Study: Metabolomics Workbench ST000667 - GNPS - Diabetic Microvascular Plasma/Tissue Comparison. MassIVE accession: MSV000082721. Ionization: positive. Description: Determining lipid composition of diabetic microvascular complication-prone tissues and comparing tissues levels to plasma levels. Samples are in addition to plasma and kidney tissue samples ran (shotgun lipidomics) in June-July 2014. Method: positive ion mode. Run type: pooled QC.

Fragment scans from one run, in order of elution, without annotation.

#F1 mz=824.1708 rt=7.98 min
Top (above 60% of base peak): m/z 764.5919 / 640.5970
Mid (5-25%): m/z 765.5933 / 824.1653 / 641.6006
Low (below 5%): m/z 146.9823 / 821.0672 / 600.6161

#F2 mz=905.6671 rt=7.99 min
Top (above 60% of base peak): m/z 823.6663 / 905.6665
Mid (5-25%): m/z 764.5893 / 640.5989

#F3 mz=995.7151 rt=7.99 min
Top (above 60% of base peak): m/z 801.6831
Mid (5-25%): m/z 995.7091 / 184.0736

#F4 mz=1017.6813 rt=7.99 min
Top (above 60% of base peak): m/z 823.6639
Mid (5-25%): m/z 1017.6909 / 764.5878
Low (below 5%): m/z 640.6014

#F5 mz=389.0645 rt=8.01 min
Top (above 60% of base peak): m/z 195.0361
High (25-60%): m/z 116.9683
Mid (5-25%): m/z 371.0535 / 389.0639
Low (below 5%): m/z 134.9788 / 152.9894 / 329.0073

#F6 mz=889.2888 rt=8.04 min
Top (above 60% of base peak): m/z 889.2953
Mid (5-25%): m/z 856.2123 / 872.2458 / 59.0634 / 823.6678 / 184.0710 / 853.7856 / 341.0117 / 225.0395 / 858.0942

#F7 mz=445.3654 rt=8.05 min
Top (above 60% of base peak): m/z 445.3685
High (25-60%): m/z 307.3055 / 195.0317
Mid (5-25%): m/z 427.3571 / 341.0161 / 139.0763 / 251.1825 / 233.2272 / 116.9697 / 111.0941

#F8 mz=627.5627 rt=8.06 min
Top (above 60% of base peak): m/z 617.5068 / 627.5584
High (25-60%): m/z 609.5818
Mid (5-25%): m/z 609.6115 / 59.0646 / 345.3016
Low (below 5%): m/z 339.2845 / 237.0833

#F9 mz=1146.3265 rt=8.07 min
Top (above 60% of base peak): m/z 1146.3208
High (25-60%): m/z 1111.2866 / 371.1016 / 445.1200 / 429.0890 / 355.0704
Mid (5-25%): m/z 503.1075 / 281.0522 / 341.0189 / 519.1380

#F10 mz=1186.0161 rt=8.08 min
Top (above 60% of base peak): m/z 617.5098
High (25-60%): m/z 1186.0107 / 429.0934 / 355.0729 / 371.1018 / 591.4920
Mid (5-25%): m/z 503.1114 / 445.1232 / 1146.3181 / 341.0211

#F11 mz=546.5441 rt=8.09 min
Top (above 60% of base peak): m/z 546.5426 / 151.0958
Mid (5-25%): m/z 529.4877 / 89.0596 / 133.0850
Low (below 5%): m/z 347.3185 / 333.3015 / 473.3919 / 221.1205 / 529.3877

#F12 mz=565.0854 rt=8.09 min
Top (above 60% of base peak): m/z 371.0536
High (25-60%): m/z 195.0362
Mid (5-25%): m/z 329.0053 / 565.0826
Low (below 5%): m/z 310.9956 / 353.0372 / 116.9691

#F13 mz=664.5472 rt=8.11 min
Top (above 60% of base peak): m/z 529.4609
High (25-60%): m/z 473.4034 / 629.5443 / 664.5402
Mid (5-25%): m/z 203.1049 / 647.5511 / 161.0957 / 646.6119 / 552.3356 / 342.3046

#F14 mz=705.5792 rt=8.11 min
Top (above 60% of base peak): m/z 705.5721
Mid (5-25%): m/z 59.0670 / 369.3640
Low (below 5%): m/z 448.1066 / 370.3534 / 703.3077 / 243.1381 / 59.0607 / 312.2978

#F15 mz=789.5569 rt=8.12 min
Top (above 60% of base peak): m/z 195.0358
Mid (5-25%): m/z 789.5529 / 184.0714 / 116.9687
Low (below 5%): m/z 648.5812 / 401.1995 / 185.0776 / 609.6126 / 515.3608 / 468.3679

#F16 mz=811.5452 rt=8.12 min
Top (above 60% of base peak): m/z 617.5099
High (25-60%): m/z 811.5446 / 793.6701 / 217.0174
Mid (5-25%): m/z 631.6180 / 617.1749 / 262.2551 / 184.0741 / 649.6456 / 613.6196

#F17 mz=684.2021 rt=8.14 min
Top (above 60% of base peak): m/z 684.2008
High (25-60%): m/z 429.0886 / 341.0192
Mid (5-25%): m/z 355.0709 / 221.0846 / 281.0505 / 359.0277
Low (below 5%): m/z 400.9827 / 266.9992 / 207.0327

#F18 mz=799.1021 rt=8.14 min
Top (above 60% of base peak): m/z 780.6664
High (25-60%): m/z 618.6190
Mid (5-25%): m/z 264.2681 / 600.6048 / 411.0459 / 217.0181 / 636.6286
Low (below 5%): m/z 799.1036 / 605.0806 / 588.5974

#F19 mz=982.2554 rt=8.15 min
Top (above 60% of base peak): m/z 982.2515
Mid (5-25%): m/z 371.1015 / 445.1206 / 355.0715 / 429.0868 / 281.0517
Low (below 5%): m/z 341.0200 / 837.6791 / 519.1387 / 267.0022

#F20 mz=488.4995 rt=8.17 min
Top (above 60% of base peak): m/z 428.3310
High (25-60%): m/z 107.0699 / 427.8286 / 488.5032 / 419.3218 / 359.2023
Mid (5-25%): m/z 471.4955 / 418.8266 / 289.2843 / 437.3376

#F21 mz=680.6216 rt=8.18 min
Top (above 60% of base peak): m/z 663.4527
High (25-60%): m/z 59.0635 / 607.3885
Mid (5-25%): m/z 551.3315 / 495.2721
Low (below 5%): m/z 439.1998

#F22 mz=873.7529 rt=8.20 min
Top (above 60% of base peak): m/z 815.6979
Mid (5-25%): m/z 184.0737 / 873.7511

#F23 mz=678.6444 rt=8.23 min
Top (above 60% of base peak): m/z 678.6506
Mid (5-25%): m/z 379.2844 / 618.2029 / 601.5509 / 381.3045 / 59.0633 / 580.5222 / 661.5532 / 618.1683 / 661.4261

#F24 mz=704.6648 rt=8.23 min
Top (above 60% of base peak): m/z 704.6624
Mid (5-25%): m/z 59.0632 / 628.5912 / 369.3577 / 644.4470 / 461.2442 / 184.0698
Low (below 5%): m/z 317.2158 / 269.0036 / 646.6122

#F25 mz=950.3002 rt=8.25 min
Top (above 60% of base peak): m/z 950.3066
Mid (5-25%): m/z 878.6894 / 841.6010 / 936.6700 / 933.2350 / 876.6908 / 837.7159 / 685.0850 / 59.0613
Low (below 5%): m/z 889.5917

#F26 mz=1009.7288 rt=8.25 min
Top (above 60% of base peak): m/z 815.6979
Mid (5-25%): m/z 1009.7247 / 184.0731

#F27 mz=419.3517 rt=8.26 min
Top (above 60% of base peak): m/z 107.0512 / 149.0599
High (25-60%): m/z 167.0704
Mid (5-25%): m/z 121.0658 / 149.0240 / 298.9529 / 314.9857
Low (below 5%): m/z 71.0884 / 85.1039 / 57.0711

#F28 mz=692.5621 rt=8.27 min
Top (above 60% of base peak): m/z 692.5599
Mid (5-25%): m/z 427.3282 / 632.4307 / 418.3257
Low (below 5%): m/z 264.2674 / 577.5117 / 577.5403 / 657.3641 / 632.3970 / 427.8316

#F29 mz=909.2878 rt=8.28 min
Top (above 60% of base peak): m/z 355.0680 / 356.0732 / 371.1032
High (25-60%): m/z 900.6712 / 372.1018 / 429.0885 / 342.0180 / 430.0879 / 838.6917 / 879.1353

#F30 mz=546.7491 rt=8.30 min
Top (above 60% of base peak): m/z 529.4568
Mid (5-25%): m/z 276.1777 / 529.5115 / 161.0964 / 276.1648 / 219.1710 / 261.1489 / 203.1093 / 71.0882 / 89.0604

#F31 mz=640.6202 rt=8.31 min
Top (above 60% of base peak): m/z 640.6198
High (25-60%): m/z 622.6079 / 605.5407
Mid (5-25%): m/z 371.0441 / 300.2895
Low (below 5%): m/z 604.5982 / 341.3038 / 282.2802 / 264.2657 / 339.2920

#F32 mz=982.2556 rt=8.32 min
Top (above 60% of base peak): m/z 982.2547
High (25-60%): m/z 371.1018 / 355.0706 / 445.1199
Mid (5-25%): m/z 429.0883 / 341.0179 / 281.0510 / 519.1373
Low (below 5%): m/z 503.1072 / 297.0827

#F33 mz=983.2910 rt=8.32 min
Top (above 60% of base peak): m/z 371.1023 / 355.0707 / 372.1021
High (25-60%): m/z 445.1197 / 356.0715 / 446.1202 / 429.0895 / 430.0895 / 341.0179
Mid (5-25%): m/z 281.0511

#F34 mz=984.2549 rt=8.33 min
Top (above 60% of base peak): m/z 984.2537
Mid (5-25%): m/z 371.1016 / 355.0711 / 373.0999 / 445.1200 / 372.1028 / 447.1196 / 357.0683 / 356.0712 / 429.0887

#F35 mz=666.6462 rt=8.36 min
Top (above 60% of base peak): m/z 666.6432
High (25-60%): m/z 631.5612
Mid (5-25%): m/z 369.3433 / 648.6255 / 59.0634 / 337.2729
Low (below 5%): m/z 649.5527 / 630.6251 / 590.5865 / 649.3319

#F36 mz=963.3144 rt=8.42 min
Top (above 60% of base peak): m/z 963.3023
Mid (5-25%): m/z 946.2548 / 904.7089 / 429.0857 / 282.2802 / 930.2227 / 503.1063 / 355.0667
Low (below 5%): m/z 905.7120 / 59.0634

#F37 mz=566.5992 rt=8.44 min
Top (above 60% of base peak): m/z 566.5988
High (25-60%): m/z 372.0583 / 59.0630
Mid (5-25%): m/z 549.5544 / 371.0571 / 195.0374 / 531.5135 / 330.0067
Low (below 5%): m/z 196.0389 / 548.5383

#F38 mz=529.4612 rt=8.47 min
Top (above 60% of base peak): m/z 529.4578
High (25-60%): m/z 259.1684 / 221.1172 / 165.0549
Mid (5-25%): m/z 473.3958 / 147.0440 / 203.1066 / 277.1810
Low (below 5%): m/z 57.0720 / 527.7544

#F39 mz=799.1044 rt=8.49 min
Top (above 60% of base peak): m/z 411.0447
High (25-60%): m/z 217.0169 / 605.0750
Mid (5-25%): m/z 799.1028
Low (below 5%): m/z 393.0363 / 587.0696 / 579.5453

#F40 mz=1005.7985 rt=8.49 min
Top (above 60% of base peak): m/z 988.7749
High (25-60%): m/z 1005.7855 / 282.2807 / 609.5233 / 308.2951
Mid (5-25%): m/z 583.5137 / 611.5372 / 835.6745
Low (below 5%): m/z 722.5197 / 392.2923

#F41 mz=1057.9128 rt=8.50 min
Top (above 60% of base peak): m/z 371.1037 / 355.0716 / 529.4627
High (25-60%): m/z 356.0721 / 429.0900 / 372.1037 / 445.1154 / 1040.8074 / 341.0211 / 446.1209

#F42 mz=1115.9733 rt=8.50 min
Top (above 60% of base peak): m/z 1055.7366 / 587.4987
High (25-60%): m/z 467.2018 / 445.1140 / 59.0614 / 563.0917 / 371.1024 / 1033.7631 / 1033.7313
Mid (5-25%): m/z 921.7728

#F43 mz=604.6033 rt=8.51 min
Top (above 60% of base peak): m/z 604.5983
High (25-60%): m/z 264.2686
Mid (5-25%): m/z 586.5858 / 282.2770 / 252.2667
Low (below 5%): m/z 574.5863 / 411.0363 / 340.3581 / 217.0168 / 250.2497

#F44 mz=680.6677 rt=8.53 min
Top (above 60% of base peak): m/z 680.6645
Mid (5-25%): m/z 59.0634 / 663.4520 / 604.6033
Low (below 5%): m/z 607.3905 / 381.3009 / 383.3135 / 551.3300 / 495.2641 / 463.3730

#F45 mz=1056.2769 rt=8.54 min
Top (above 60% of base peak): m/z 1056.2750
Mid (5-25%): m/z 371.1024 / 355.0694 / 445.1216 / 429.0896
Low (below 5%): m/z 341.0170 / 503.1077 / 415.0355 / 519.1334 / 281.0515

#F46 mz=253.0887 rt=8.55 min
Top (above 60% of base peak): m/z 195.0371 / 116.9686
High (25-60%): m/z 59.0636
Mid (5-25%): m/z 253.0914 / 134.9788
Low (below 5%): m/z 114.9531 / 88.9376 / 152.9875

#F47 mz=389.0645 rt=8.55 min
Top (above 60% of base peak): m/z 195.0362
High (25-60%): m/z 116.9685
Mid (5-25%): m/z 371.0545 / 134.9796
Low (below 5%): m/z 152.9919

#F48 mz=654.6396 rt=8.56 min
Top (above 60% of base peak): m/z 654.6332
Mid (5-25%): m/z 636.6343 / 636.6096 / 637.3027 / 355.2936 / 381.2960 / 383.3194 / 619.5710 / 652.4821
Low (below 5%): m/z 264.2708

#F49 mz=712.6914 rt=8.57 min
Top (above 60% of base peak): m/z 677.5718
Mid (5-25%): m/z 712.6882 / 605.5498 / 339.2895 / 413.3233
Low (below 5%): m/z 646.5546 / 369.3582 / 495.4514 / 59.0636 / 579.5504

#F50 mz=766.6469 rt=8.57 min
Top (above 60% of base peak): m/z 766.6504
High (25-60%): m/z 493.3876 / 467.3756
Mid (5-25%): m/z 577.5264 / 361.2754 / 581.5629 / 731.6061
Low (below 5%): m/z 308.2951 / 581.5210 / 706.5085

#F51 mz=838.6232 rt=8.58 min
Top (above 60% of base peak): m/z 644.5927 / 838.6257
Mid (5-25%): m/z 217.0161 / 773.5320 / 761.4882
Low (below 5%): m/z 779.6239 / 761.5103 / 642.5148

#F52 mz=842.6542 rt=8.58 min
Top (above 60% of base peak): m/z 842.6660 / 195.0364
Mid (5-25%): m/z 825.6685 / 648.5801 / 784.5843 / 184.0709 / 543.4047
Low (below 5%): m/z 646.5421 / 629.9842 / 630.6219

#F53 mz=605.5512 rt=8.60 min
Top (above 60% of base peak): m/z 605.5475
Mid (5-25%): m/z 217.0194 / 411.0491
Low (below 5%): m/z 236.2346 / 279.1125 / 265.2759 / 264.2730 / 237.2400 / 247.2343 / 545.3381

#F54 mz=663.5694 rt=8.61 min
Top (above 60% of base peak): m/z 663.5649 / 369.3524
High (25-60%): m/z 295.2285
Mid (5-25%): m/z 607.3902 / 551.3331 / 645.6269 / 495.2609 / 477.4419 / 277.2136 / 607.4105

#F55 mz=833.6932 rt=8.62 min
Top (above 60% of base peak): m/z 833.6933
Mid (5-25%): m/z 59.0651
Low (below 5%): m/z 671.6264 / 798.6683 / 816.5402 / 650.5742 / 534.4226 / 185.0802 / 521.4600 / 184.0750

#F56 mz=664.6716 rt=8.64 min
Top (above 60% of base peak): m/z 664.6695
Mid (5-25%): m/z 646.6399 / 59.0631 / 629.5348
Low (below 5%): m/z 647.6672 / 369.3519 / 278.2855 / 647.5471 / 370.3596 / 279.2859

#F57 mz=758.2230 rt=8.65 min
Top (above 60% of base peak): m/z 758.2168
High (25-60%): m/z 503.1062 / 281.0510 / 429.0878
Mid (5-25%): m/z 341.0181 / 415.0359 / 355.0699 / 221.0844 / 299.0613
Low (below 5%): m/z 326.9656

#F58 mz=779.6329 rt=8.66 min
Top (above 60% of base peak): m/z 779.6335
Mid (5-25%): m/z 744.5991 / 744.6288 / 59.0620 / 702.5932
Low (below 5%): m/z 726.6151 / 743.4609 / 351.1872 / 492.3321 / 473.3232

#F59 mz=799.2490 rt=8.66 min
Top (above 60% of base peak): m/z 799.2443
Mid (5-25%): m/z 59.0632 / 411.0461 / 217.0170
Low (below 5%): m/z 605.0723 / 796.6758

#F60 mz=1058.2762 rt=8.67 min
Top (above 60% of base peak): m/z 1058.2700
Mid (5-25%): m/z 371.1002 / 355.0696 / 445.1180 / 372.1011 / 373.0983 / 429.0874 / 447.1176 / 357.0676 / 356.0699
